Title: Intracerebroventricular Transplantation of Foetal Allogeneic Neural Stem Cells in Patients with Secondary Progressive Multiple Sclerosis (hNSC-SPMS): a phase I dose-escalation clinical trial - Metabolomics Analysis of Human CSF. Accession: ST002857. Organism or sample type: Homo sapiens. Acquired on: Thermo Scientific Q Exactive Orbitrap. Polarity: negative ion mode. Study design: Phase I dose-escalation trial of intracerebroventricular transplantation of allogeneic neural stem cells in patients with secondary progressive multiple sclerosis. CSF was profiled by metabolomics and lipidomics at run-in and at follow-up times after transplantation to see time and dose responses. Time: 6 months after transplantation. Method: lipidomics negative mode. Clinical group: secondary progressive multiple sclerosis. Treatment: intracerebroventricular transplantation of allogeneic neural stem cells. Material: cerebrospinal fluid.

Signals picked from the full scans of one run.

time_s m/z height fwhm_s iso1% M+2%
120 435.0820 1.0e6 4 30 21
120 449.0437 9.2e5 3 34 21
120 317.0370 8.6e5 4 - -
120 671.1002 5.1e5 2 52 49
120 599.0605 4.9e5 2 49 39
120 393.0695 3.7e5 4 20 41
120 521.0829 3.3e5 2 31 23
120 471.0800 3.0e5 4 33 15
120 377.0041 2.6e5 3 23 -
120 433.0664 2.2e5 5 32 22
120 141.0158 2.1e5 30 - -
120 505.0519 1.7e5 3 44 26
120 318.0360 1.6e5 4 - -
120 388.2734 1.4e5 3 - -
120 389.8762 1.2e5 5 36 -
121 313.0786 1.8e7 6 22 14
121 297.0472 1.4e7 5 - -
121 298.0466 2.8e6 5 - -
121 299.0439 2.0e6 6 14 5
121 316.0745 3.4e5 6 - -
121 236.9711 1.7e5 98 - -
121 135.0471 1.4e5 7 - -
121 317.0715 1.2e5 6 - -
122 311.1689 5.6e5 8 19 3
122 158.9745 2.0e5 44 - -
123 205.1592 1.7e5 4 15 -
124 233.1545 1.3e5 5 21 -
127 199.1697 1.9e5 15 14 -
130 325.1844 4.7e5 7 21 6
131 403.0921 4.0e6 4 30 17
131 361.2598 2.0e5 4 27 -
133 222.6793 4.2e5 2 - -
133 497.0930 3.9e5 8 31 -
134 239.0593 4.7e7 4 - -
134 224.0274 2.1e7 4 9 -
134 225.0249 1.5e7 4 - -
134 240.0583 5.9e6 4 11 6
134 241.0563 4.7e6 4 3 4
134 373.0453 4.2e6 28 26 16
134 223.3759 6.5e5 4 - -
134 227.0217 4.8e5 4 - -
134 321.0503 3.3e5 4 - -
134 239.4443 1.9e5 3 - -
134 283.0857 1.5e5 4 - -
134 322.0510 1.3e5 3 - -
134 499.0718 1.3e5 5 32 53
134 222.9344 1.2e5 6 - -
134 222.6835 4.0e5 3 - -
134 227.0287 1.2e5 4 - -
134 223.1196 1.2e5 3 - -
135 499.0901 2.0e5 6 - -
135 373.0994 1.9e5 8 22 20
136 433.3171 1.6e5 12 - -
137 339.2001 2.8e5 10 26 6
137 388.0972 1.3e5 6 - -
138 449.0615 2.5e5 7 26 -
138 508.0856 1.2e5 4 - -
139 165.0399 4.8e7 5 4 7
139 149.0085 3.7e7 5 3 7
139 166.0395 5.0e6 5 6 4
139 150.0080 3.8e6 6 6 4
139 209.0666 1.4e6 6 5 7
139 150.9878 3.4e5 6 - -
139 167.0192 2.8e5 9 - -
139 164.8177 2.5e5 5 - -
139 469.0874 1.6e5 4 43 -
139 247.0439 1.4e5 6 - -
139 165.2610 3.7e5 4 8 8
139 164.8209 1.7e5 4 - -
139 210.0659 1.5e5 4 - -
140 388.2843 1.3e5 3 - -
140 449.0977 3.4e6 5 31 18
140 425.0534 1.8e6 6 30 50
140 435.0820 1.5e6 14 31 15
140 389.8775 3.5e5 6 34 20
140 318.0361 2.5e5 5 - -
140 743.1397 2.2e5 5 59 45
140 388.2719 2.1e5 8 - -
140 319.0334 1.8e5 5 - -
140 581.0494 1.4e5 7 55 -
140 429.0463 1.2e5 6 - -
141 389.0766 6.5e7 6 34 18
141 449.0435 5.2e6 4 38 22
141 599.0604 2.1e6 4 47 38
141 671.1002 1.8e6 4 60 44
141 317.0370 1.3e6 5 - -
141 377.0040 8.1e5 4 29 16
141 393.0704 6.8e5 5 16 -
141 522.0831 6.0e5 4 - -
141 471.0800 5.9e5 6 30 18
141 523.0808 3.9e5 4 37 13
141 433.0664 3.9e5 6 30 17
141 509.0100 3.6e5 4 45 -
141 452.0725 3.5e5 13 30 25
141 509.0644 3.5e5 4 35 25
141 304.9644 3.4e5 4 - -
141 359.0844 2.7e5 6 18 14
141 419.0505 2.5e5 4 32 17
141 431.3016 2.2e5 11 25 -
141 575.0701 1.9e5 4 - -
141 602.0886 1.8e5 6 55 24
141 531.0463 1.7e5 4 44 27
141 226.9865 1.7e5 5 - -
141 375.0251 1.5e5 14 - -
141 457.0642 1.3e5 4 35 -
141 471.0662 1.2e5 5 32 39
141 437.0252 1.2e5 3 35 -
142 337.2365 1.7e5 3 24 -
142 433.0116 1.4e5 35 - -
142 347.0114 1.3e5 4 - -
142 255.2328 8.5e6 4 17 1
142 645.3172 5.2e5 3 49 -
143 312.0986 2.6e5 4 - -
143 313.0958 2.0e5 2 - -
144 695.3124 4.2e5 3 42 -
145 205.1590 2.6e5 5 16 -
145 313.0786 1.4e7 5 - -
145 314.0779 2.8e6 4 - -
145 315.0752 1.9e6 4 16 5
145 389.2910 1.1e6 4 26 -
146 239.0594 7.3e7 24 - -
146 240.0585 9.4e6 24 10 6
146 241.0564 7.9e6 24 - -
146 571.1115 7.7e5 5 43 60
146 581.1405 3.5e5 8 54 41
146 395.0687 3.5e5 4 33 30
146 238.6726 3.0e5 4 - -
146 281.2490 2.2e5 7 22 -
146 598.1305 1.3e5 3 - -
146 335.5694 1.3e5 15 - -
146 575.1068 1.3e5 4 - -
147 224.0279 3.6e7 13 - -
147 223.1188 1.6e5 4 - -
147 463.0592 5.9e5 5 37 25
147 223.1231 1.3e5 6 - -
148 227.2013 6.8e5 8 14 -
148 223.3727 3.7e5 7 - -
149 283.1663 1.3e5 63 - -
149 239.4476 2.3e5 5 - -
150 223.3797 2.4e5 11 - -
150 523.0618 4.9e5 5 - -
150 301.0232 3.1e5 37 - -
150 227.0039 1.3e5 18 - -
150 154.0862 1.2e5 19 - -
151 403.0922 8.3e6 4 28 16
151 387.0611 3.6e5 8 30 -
152 222.6845 6.1e5 4 - -
152 239.4444 3.9e5 6 - -
152 238.6722 3.1e5 7 - -
152 331.0528 1.8e5 5 - -
152 868.2145 1.2e5 4 - -
153 223.0279 2.5e8 14 - -
153 225.0249 2.6e7 14 2 3
153 226.0243 2.2e6 14 - -
153 223.3749 1.7e6 6 13 9
153 743.1399 1.4e6 4 65 45
153 222.6790 1.3e6 6 - -
153 460.0784 8.2e5 5 - -
153 815.1783 6.1e5 4 79 74
153 865.2156 4.0e5 4 - -
153 321.0504 3.8e5 11 23 31
153 866.2167 3.5e5 4 - -
153 683.1723 3.3e5 4 63 -
153 361.2599 3.3e5 7 - -
153 438.8236 3.2e5 14 - -
153 834.1913 2.4e5 3 - -
153 223.6770 2.0e5 10 - -
153 224.6716 1.4e5 6 - -
153 653.0894 1.3e5 11 - -
154 923.2402 1.8e7 5 82 75
154 593.1226 1.6e6 5 52 36
154 240.0639 1.0e6 15 - -
154 498.0929 9.0e5 5 - -
154 241.0391 6.8e5 15 - -
154 301.0057 4.0e5 14 - -
154 524.1120 3.1e5 6 - -
154 501.0872 3.0e5 4 - -
154 833.1901 2.8e5 3 - -
154 141.0158 2.1e5 7 - -
154 835.1895 2.1e5 3 - -
154 612.1335 2.0e5 4 - -
154 499.0720 1.5e5 7 - -
154 228.9658 1.4e5 16 - -
154 501.0693 1.4e5 5 - -
154 393.0705 1.3e5 6 - -
154 355.9987 1.2e5 12 - -
155 431.0331 4.4e5 27 - -
155 745.3881 2.9e5 3 36 -
155 657.1572 2.2e5 4 50 -
155 734.0958 1.7e5 5 - -
155 135.0470 1.7e5 4 - -
155 359.0117 1.3e5 20 - -
156 283.2643 5.1e6 6 21 -
156 150.0080 1.3e6 12 - -
156 655.1592 4.0e5 4 - -
156 343.0529 2.3e5 7 - -
156 672.1468 1.9e5 4 50 -
156 223.1447 1.2e5 6 - -
157 645.1306 5.7e5 5 54 62
157 225.0073 1.1e6 28 - -
157 387.0975 8.5e5 6 27 -
157 166.0864 2.7e5 4 - -
157 299.0508 1.9e5 8 - -
158 447.0643 1.7e6 19 37 20
158 475.1310 1.7e5 3 - -
158 417.3230 1.3e5 5 - -
159 241.2169 2.4e5 18 - -
159 507.0312 1.3e5 28 47 -
159 507.0858 5.0e5 7 39 30
161 531.0469 1.8e5 3 - -
161 894.1562 1.2e5 2 71 -
161 699.0763 1.2e5 5 - -
161 449.0436 7.1e6 6 35 23
161 575.0699 6.5e5 5 46 70
161 602.0892 5.6e5 5 - -
161 357.0138 5.1e5 21 - -
161 623.1258 2.2e5 5 - -
161 223.3794 1.8e5 9 - -
161 655.1230 1.4e5 7 45 -
162 595.1563 1.9e5 6 43 -
162 997.2589 1.9e5 10 92 89
162 579.0687 1.4e5 10 - -
162 893.1561 1.2e5 9 - -
163 377.0037 1.3e6 7 27 17
163 695.3123 9.0e5 5 38 -
163 509.0642 4.7e5 8 52 -
163 347.0113 2.4e5 7 - -
164 311.0994 2.8e6 7 - -
164 571.1117 6.0e5 9 54 75
164 395.0686 5.4e5 6 27 29
164 304.9644 4.4e5 7 - -
164 603.0877 4.3e5 6 60 27
164 581.1402 3.3e5 9 53 48
164 243.0533 3.2e5 5 - -
164 283.0857 2.8e5 8 - -
164 317.0722 2.1e5 16 - -
164 221.0486 2.0e5 8 - -
164 223.1207 2.0e5 8 - -
164 449.0802 1.6e5 6 - -
164 437.0255 1.4e5 9 - -
164 358.0138 1.3e5 20 - -
164 232.9241 1.2e5 5 - -
165 297.0472 2.1e7 24 - -
165 255.2329 1.1e7 7 17 1
165 298.0462 3.9e6 19 - -
165 223.3752 1.1e6 6 14 -
165 150.0080 8.9e5 12 - -
165 222.6792 8.1e5 7 - -
165 312.0983 5.0e5 9 - -
165 239.4440 3.2e5 7 - -
165 719.1496 3.1e5 3 - -
165 337.2362 3.0e5 11 - -
165 227.0285 2.4e5 6 - -
165 242.0609 2.2e5 9 - -
165 746.1687 2.1e5 6 - -
165 206.9961 2.0e5 7 - -
165 729.1782 1.8e5 6 - -
165 696.1671 1.8e5 4 - -
165 301.0411 1.5e5 23 - -
165 1078.2544 1.3e5 10 - -
165 223.6769 1.2e5 4 - -
165 313.6557 1.2e5 7 - -
166 717.3567 3.8e5 7 69 39
166 222.6845 2.5e5 7 - -
166 733.0661 1.4e5 7 - -
167 599.0602 1.9e6 6 51 36
167 635.0368 8.1e5 5 - -
167 463.0604 8.0e5 7 36 28
167 636.0372 6.0e5 5 - -
167 637.0342 5.8e5 5 44 29
167 509.0096 5.2e5 6 50 31
167 662.0556 3.9e5 6 55 -
167 759.0432 1.8e5 3 - -
167 432.0329 1.5e5 19 - -
167 1063.1827 1.4e5 6 - -
167 683.0934 1.2e5 4 - -
167 1061.1826 1.2e5 6 91 -
168 389.2910 2.3e6 4 22 -
168 460.0799 8.6e5 6 - -
168 158.9744 3.4e5 21 - -
168 460.0957 2.6e5 10 - -
168 983.2068 1.4e5 13 - -
169 281.2487 4.7e5 5 15 -
169 432.1234 1.5e5 13 - -
169 659.0268 1.2e5 16 - -
169 523.0616 4.2e5 5 - -
169 524.0617 2.4e5 4 - -
169 672.1485 1.2e5 4 - -
170 374.0627 2.0e5 6 - -
170 299.0265 2.2e6 43 - -
170 595.1013 1.5e6 3 - -
170 748.1417 1.7e5 10 - -
170 179.0556 1.7e5 3 - -
171 300.0254 4.3e5 35 - -
171 269.2485 1.9e5 10 - -
171 598.1013 1.5e5 5 - -
171 984.2067 1.4e5 9 - -
171 985.2055 1.4e5 4 - -
172 530.1380 1.2e5 15 - -
172 282.9950 2.7e5 14 - -
172 597.0792 2.6e5 6 62 -
172 579.1800 1.4e5 18 - -
173 371.0659 4.2e6 13 28 17
173 543.1209 1.2e6 12 - -
173 508.1213 1.1e6 27 - -
173 1133.2233 3.4e5 12 85 95
173 653.0880 3.0e5 3 53 25
173 461.3877 2.0e5 9 - -
173 460.8378 1.8e5 7 - -
173 525.1112 1.6e5 15 - -
173 497.0927 2.4e6 12 - -
173 815.1791 1.4e6 5 74 61
173 460.0877 7.8e5 5 - -
173 317.0369 5.9e5 11 21 20
173 339.0023 2.7e5 5 - -
173 431.0865 2.7e5 10 - -
173 449.0989 1.8e5 15 - -
173 432.0881 1.4e5 6 - -
173 433.1209 1.2e5 6 - -
174 461.1162 3.6e8 11 44 27
174 923.2400 3.5e7 5 84 75
174 521.1370 2.3e7 11 42 25
174 389.0766 1.4e7 11 28 16
174 465.1095 7.7e6 11 22 6
174 593.1226 3.5e6 8 53 35
174 499.0901 1.3e6 12 38 29
174 150.0080 1.2e6 6 - -
174 509.1182 8.3e5 27 31 -
174 683.1729 6.7e5 5 60 54
174 525.1317 5.9e5 11 30 -
174 833.1901 4.3e5 5 80 67
174 431.1237 4.3e5 11 - -
174 905.2288 2.8e5 4 62 64
174 545.1186 2.5e5 12 - -
174 504.1219 2.4e5 6 - -
174 537.1331 2.1e5 9 - -
174 359.0840 2.1e5 7 - -
174 393.0703 1.9e5 8 - -
174 281.0158 1.6e5 5 - -
174 597.1195 1.5e5 6 - -
174 242.1759 1.3e5 14 - -
174 313.0786 2.9e7 23 - -
174 314.0779 5.8e6 23 - -
174 315.0752 3.6e6 23 14 -
174 299.0439 3.0e6 5 - -
174 507.1213 2.9e6 27 - -
174 224.0314 1.1e6 7 - -
174 544.1222 5.1e5 12 - -
174 655.1593 4.7e5 5 53 56
174 645.1303 4.4e5 6 - -
174 300.0433 4.0e5 5 - -
174 135.0470 3.8e5 6 - -
174 646.1309 3.0e5 6 - -
174 745.3880 2.7e5 9 - -
174 536.1346 2.7e5 12 - -
174 672.1494 2.0e5 5 - -
174 673.1481 1.9e5 2 - -
174 583.0482 1.8e5 8 - -
174 159.9445 1.7e5 23 - -
174 460.8458 1.5e5 7 - -
176 999.2569 1.7e5 4 80 -
177 1073.2565 7.8e5 5 81 89
177 460.0791 4.3e5 6 - -
178 475.1313 4.4e5 3 31 19
178 746.3895 1.6e5 9 - -
178 822.1180 1.4e5 15 - -
179 283.2644 9.9e6 4 19 2
179 365.2671 2.1e5 6 23 -
179 533.1556 1.3e5 5 45 -
180 417.3228 1.9e5 6 32 -
180 655.1233 2.9e5 8 52 32
180 253.0752 2.9e5 7 - -
181 535.1345 5.1e5 24 - -
181 595.1554 4.2e5 8 51 28
181 522.3228 1.5e5 6 43 -
181 445.0849 9.2e6 12 37 24
181 647.1099 2.1e6 5 53 71
181 674.1288 1.3e6 11 54 36
181 509.0646 5.1e5 6 35 24
181 695.1660 3.4e5 8 47 36
181 519.8384 1.4e5 3 - -
182 521.0828 5.6e7 5 50 33
182 449.0435 4.1e6 5 34 23
182 611.1331 3.6e6 9 54 38
182 581.1042 2.8e6 5 46 31
182 491.0905 2.0e6 5 35 23
182 377.0038 1.2e6 8 26 19
182 1223.2737 1.1e6 3 122 -
182 419.0509 7.7e5 5 29 17
182 603.0864 5.1e5 8 55 40
182 304.9645 4.1e5 7 - -
182 347.0113 2.8e5 5 25 -
182 551.1112 1.7e5 4 - -
182 437.0254 1.4e5 5 34 -
182 274.9720 1.2e5 4 - -
183 166.0395 2.1e6 22 7 -
183 167.0367 1.3e6 22 - -
183 150.0080 1.1e6 9 - -
183 151.0053 7.5e5 23 - -
183 729.1778 5.4e5 7 - -
